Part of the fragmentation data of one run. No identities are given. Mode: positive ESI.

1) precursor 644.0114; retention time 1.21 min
strong (>30%): 325.2016 327.2175 341.1985 644.0095
medium (5-30%): 326.2042 328.2219 339.1815 342.2066 343.2133 602.0205

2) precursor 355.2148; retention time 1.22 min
strong (>30%): 355.2163
weak (<5%): 214.8949

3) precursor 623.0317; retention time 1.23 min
strong (>30%): 477.9849 540.0039 623.0319
medium (5-30%): 331.9439 393.9625 413.9707 415.9658 455.9816 475.9895 558.0151

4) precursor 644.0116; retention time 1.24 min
strong (>30%): 325.2021 327.2184 341.1974
medium (5-30%): 326.2085 328.2241 339.1838 342.2047 343.2110 602.0256 644.0096

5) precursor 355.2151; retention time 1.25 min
strong (>30%): 355.2137
weak (<5%): 84.9274 119.0560 133.0719 144.9032 145.0755 295.8165 335.1533

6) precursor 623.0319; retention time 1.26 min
strong (>30%): 477.9846 540.0037 623.0321
medium (5-30%): 331.9440 393.9636 413.9704 415.9664 455.9826 475.9893 558.0153

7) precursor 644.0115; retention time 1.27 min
strong (>30%): 325.2025 327.2184
medium (5-30%): 326.2035 328.2246 339.1826 341.1985 343.2101 602.0205 622.0297 644.0113

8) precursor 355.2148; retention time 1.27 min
strong (>30%): 355.2150
weak (<5%): 132.9010 220.9130 246.0721 295.1383 353.1661

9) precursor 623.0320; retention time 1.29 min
strong (>30%): 477.9851 540.0036 623.0316
medium (5-30%): 331.9435 393.9631 413.9710 415.9653 455.9829 475.9899 558.0150

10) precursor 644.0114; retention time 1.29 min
strong (>30%): 325.2034 327.2177
medium (5-30%): 328.2210 339.1812 341.2003 342.2007 602.0201 644.0106
weak (<5%): 340.1858 343.2170

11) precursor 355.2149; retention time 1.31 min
strong (>30%): 355.2141
medium (5-30%): 353.1620
weak (<5%): 98.9555 133.0793 143.0606 160.8990 223.1101 287.1235 295.1074

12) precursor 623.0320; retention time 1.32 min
strong (>30%): 477.9853 540.0034 623.0311
medium (5-30%): 393.9634 413.9701 415.9650 455.9824 475.9896 541.0053 558.0153

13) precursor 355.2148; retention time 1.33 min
strong (>30%): 355.2162
medium (5-30%): 214.9349
weak (<5%): 105.0358 106.0464 109.0699 144.9709 150.0745 219.0042 247.1938 353.1641

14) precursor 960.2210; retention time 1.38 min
strong (>30%): 339.1833 341.1985 644.0121
medium (5-30%): 340.1849 342.2030 343.2129 357.1990 622.0303 645.0120
weak (<5%): 646.0172

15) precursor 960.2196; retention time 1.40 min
strong (>30%): 339.1833 341.1999 644.0114
medium (5-30%): 325.2065 340.1859 342.2020 343.2185 357.1966 645.0142
weak (<5%): 646.0093

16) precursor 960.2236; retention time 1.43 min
strong (>30%): 339.1836 341.1980 644.0110
medium (5-30%): 325.2030 340.1905 342.2020 343.2197 645.0173
weak (<5%): 357.1969 622.0454

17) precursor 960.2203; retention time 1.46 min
strong (>30%): 339.1823 341.1985 644.0095
medium (5-30%): 325.2026 340.1886 342.2022 357.1919 645.0120
weak (<5%): 337.1721 343.2154

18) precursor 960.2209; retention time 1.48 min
strong (>30%): 339.1822 341.1979 644.0089
medium (5-30%): 325.1999 340.1839 342.2012 343.2144 357.1923 645.0209
weak (<5%): 326.2067

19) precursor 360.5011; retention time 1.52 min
strong (>30%): 95.0167 105.0409 119.0565 121.0744 123.0534 130.0482 159.0936 183.0963 343.1718 358.1923

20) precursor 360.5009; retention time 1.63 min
strong (>30%): 81.0373 98.9562 107.0550 145.0763 157.0772 173.1079 255.1906 323.1933 358.1941 358.2278

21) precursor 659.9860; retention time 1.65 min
strong (>30%): 339.1813 341.1986 342.2000 343.2147 355.2149 359.2076
medium (5-30%): 325.2032 355.1780 357.1929 360.2126

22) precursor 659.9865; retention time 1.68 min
strong (>30%): 341.1987 355.2158 359.2104
medium (5-30%): 327.2167 339.1847 340.1859 343.2141 356.2189 357.1934 360.2132

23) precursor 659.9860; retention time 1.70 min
strong (>30%): 341.1979 355.2150 357.1942 359.2112
medium (5-30%): 339.1827 340.1882 342.1991 343.2102 356.2166 602.0166

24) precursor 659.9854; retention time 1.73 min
strong (>30%): 341.1982 342.2010 343.2144 355.1802 355.2144 357.1977 359.2083
medium (5-30%): 327.2195 339.1835 356.2180

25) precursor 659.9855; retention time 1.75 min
strong (>30%): 341.1982 342.2008 343.2130 355.2160
medium (5-30%): 325.2045 327.2217 339.1844 355.1809 357.1944 359.2056

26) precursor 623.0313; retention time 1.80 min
strong (>30%): 477.9850 540.0040 623.0317
medium (5-30%): 331.9442 393.9628 413.9708 415.9672 455.9825 475.9905 558.0147

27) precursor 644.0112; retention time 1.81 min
strong (>30%): 325.2025 327.2193 644.0118
medium (5-30%): 326.2145 328.2201 329.2209 339.1838 340.1824 341.1996 602.0234

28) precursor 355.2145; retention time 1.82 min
strong (>30%): 355.2139
weak (<5%): 95.0546 119.0564 132.9025 143.0594 157.0798 177.0703 233.9646 250.9168

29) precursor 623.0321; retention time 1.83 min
strong (>30%): 477.9851 540.0037 623.0319
medium (5-30%): 331.9431 393.9622 413.9696 415.9669 455.9828 475.9890 558.0151

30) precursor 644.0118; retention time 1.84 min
strong (>30%): 327.2188
medium (5-30%): 325.2036 328.2222 339.1830 340.1843 341.1979 342.2046 343.2176 602.0277 644.0091

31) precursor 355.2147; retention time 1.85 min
strong (>30%): 355.2163
weak (<5%): 82.0394 95.0174 99.0139 109.0351 123.0527 133.0760 178.9105 322.3163 353.1672

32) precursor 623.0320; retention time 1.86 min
strong (>30%): 477.9851 540.0042 623.0320
medium (5-30%): 331.9422 393.9628 413.9704 415.9649 455.9816 475.9896 558.0156

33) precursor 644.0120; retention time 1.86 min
strong (>30%): 325.2039 327.2173 341.1985 644.0081
medium (5-30%): 326.2052 328.2215 339.1836 342.2151 602.0187 622.0252

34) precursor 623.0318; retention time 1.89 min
strong (>30%): 477.9851 540.0040 623.0318
medium (5-30%): 331.9431 393.9626 413.9707 415.9657 455.9830 475.9892 558.0155

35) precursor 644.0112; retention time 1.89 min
strong (>30%): 325.2032 327.2189 341.1977 644.0119
medium (5-30%): 326.2046 328.2211 329.2360 339.1823 342.2008 602.0187

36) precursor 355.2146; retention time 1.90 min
strong (>30%): 355.2135
medium (5-30%): 339.1766
weak (<5%): 173.1077 175.1259 177.0639 207.1138 277.1643

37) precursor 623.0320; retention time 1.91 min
strong (>30%): 477.9858 540.0032 623.0323
medium (5-30%): 331.9428 393.9636 413.9696 415.9663 455.9830 475.9894 558.0143

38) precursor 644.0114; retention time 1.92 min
strong (>30%): 325.2025 327.2180 644.0137
medium (5-30%): 326.2033 328.2211 339.1817 341.1992 342.2024 343.2129 602.0257

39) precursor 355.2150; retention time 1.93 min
strong (>30%): 355.2171
medium (5-30%): 177.0657 353.1588
weak (<5%): 107.0561 131.0580 147.0190 241.0502 291.0951

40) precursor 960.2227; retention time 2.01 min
strong (>30%): 339.1813 341.1977 644.0100
medium (5-30%): 340.1876 341.1600 342.2055 357.1957 645.0129
weak (<5%): 325.2018 343.2113

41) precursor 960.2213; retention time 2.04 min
strong (>30%): 339.1830 341.1993 644.0137
medium (5-30%): 325.2036 337.1719 340.1914 342.2031 343.2172 357.1906 645.0134

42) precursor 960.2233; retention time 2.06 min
strong (>30%): 339.1830 341.1987 644.0107
medium (5-30%): 325.2008 326.2043 340.1854 342.2033 343.2165 357.1955 645.0152

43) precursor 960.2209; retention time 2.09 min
strong (>30%): 339.1822 341.1981 644.0113
medium (5-30%): 325.2035 340.1864 342.2029 343.2151 357.1984 645.0229
weak (<5%): 646.0182

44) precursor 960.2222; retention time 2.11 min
strong (>30%): 339.1834 341.1990 644.0123
medium (5-30%): 325.2003 340.1873 342.2034 343.2094 357.1933 645.0158
weak (<5%): 327.2272

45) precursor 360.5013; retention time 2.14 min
strong (>30%): 358.1961
medium (5-30%): 131.0532 147.0921 149.1093 159.0923 173.1095 188.0738 207.1153 255.1941 301.2012

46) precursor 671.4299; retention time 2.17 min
strong (>30%): 355.2149
medium (5-30%): 356.2193 357.1939
weak (<5%): 341.1921 356.1796 359.2162 602.0142 622.0289

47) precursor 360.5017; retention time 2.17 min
strong (>30%): 98.9554 109.0685 119.0534 147.0905 159.0535 159.0810 171.0935 302.8766 341.1954 358.1896

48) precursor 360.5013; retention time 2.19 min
strong (>30%): 119.0563 133.0710 173.0710 185.1123 188.8974 225.1105 301.2048 319.2394 333.1610 358.1973

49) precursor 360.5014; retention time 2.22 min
strong (>30%): 147.0926 155.0644 161.0731 163.0527 171.0920 173.1104 199.1290 206.9115 301.2032 358.1922

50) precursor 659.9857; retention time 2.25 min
strong (>30%): 341.1977 355.2146 357.1944
medium (5-30%): 325.2024 327.2188 339.1802 342.1972 343.2108 344.2196 359.2090

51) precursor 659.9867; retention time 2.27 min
strong (>30%): 341.1971 343.2125 355.2149 357.1949
medium (5-30%): 325.2020 327.2179 339.1817 342.2004 355.1811 359.2109

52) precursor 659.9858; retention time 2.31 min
strong (>30%): 341.1979 355.2149 357.1947 359.2121
medium (5-30%): 327.2182 339.1833 342.2013 343.2156 355.1774 356.2209

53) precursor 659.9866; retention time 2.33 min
strong (>30%): 327.2190 341.1977 343.2132 355.2179 357.1939 359.2105
medium (5-30%): 325.1995 340.1849 355.1792 360.2155

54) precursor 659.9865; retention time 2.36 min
strong (>30%): 341.1993 355.2143 359.2115
medium (5-30%): 325.2040 328.2172 339.1817 342.1979 343.2130 355.1788 357.1927

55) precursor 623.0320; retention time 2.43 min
strong (>30%): 477.9851 540.0034 623.0315
medium (5-30%): 331.9428 393.9629 413.9695 415.9659 455.9821 475.9892 558.0151

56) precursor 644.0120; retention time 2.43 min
strong (>30%): 325.2019 327.2185
medium (5-30%): 326.2053 328.2199 329.2273 339.1833 341.2013 343.2132 602.0193 644.0109

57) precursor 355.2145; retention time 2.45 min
strong (>30%): 355.2137
medium (5-30%): 131.0604 353.2024
weak (<5%): 151.0896 182.0880 217.1042

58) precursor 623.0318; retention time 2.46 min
strong (>30%): 477.9850 540.0045 623.0316
medium (5-30%): 393.9635 413.9704 415.9655 455.9818 475.9896 541.0081 558.0162

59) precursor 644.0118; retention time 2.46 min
strong (>30%): 325.2016 327.2180 328.2222 644.0117
medium (5-30%): 326.2074 339.1811 341.1992 343.2043 602.0261 622.0269

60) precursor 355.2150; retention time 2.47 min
strong (>30%): 355.2147
medium (5-30%): 107.0570 121.0709 145.0771 159.0944 217.1021
weak (<5%): 161.1078 163.0863 331.2054 353.1570

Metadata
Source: Sarcophyton glaucum
Mass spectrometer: maXis
Setting: KB Channel
Strain: S. glaucum clade F
Method: C18 reverse phase, ESI positive, maXis
Extract: dichloromethane-methanol (1:1)
Latitude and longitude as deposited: 7.31 N, 134.52 E
Material: soft coral crude extract
Study: Sarcophyton coral samples from Palau
Repository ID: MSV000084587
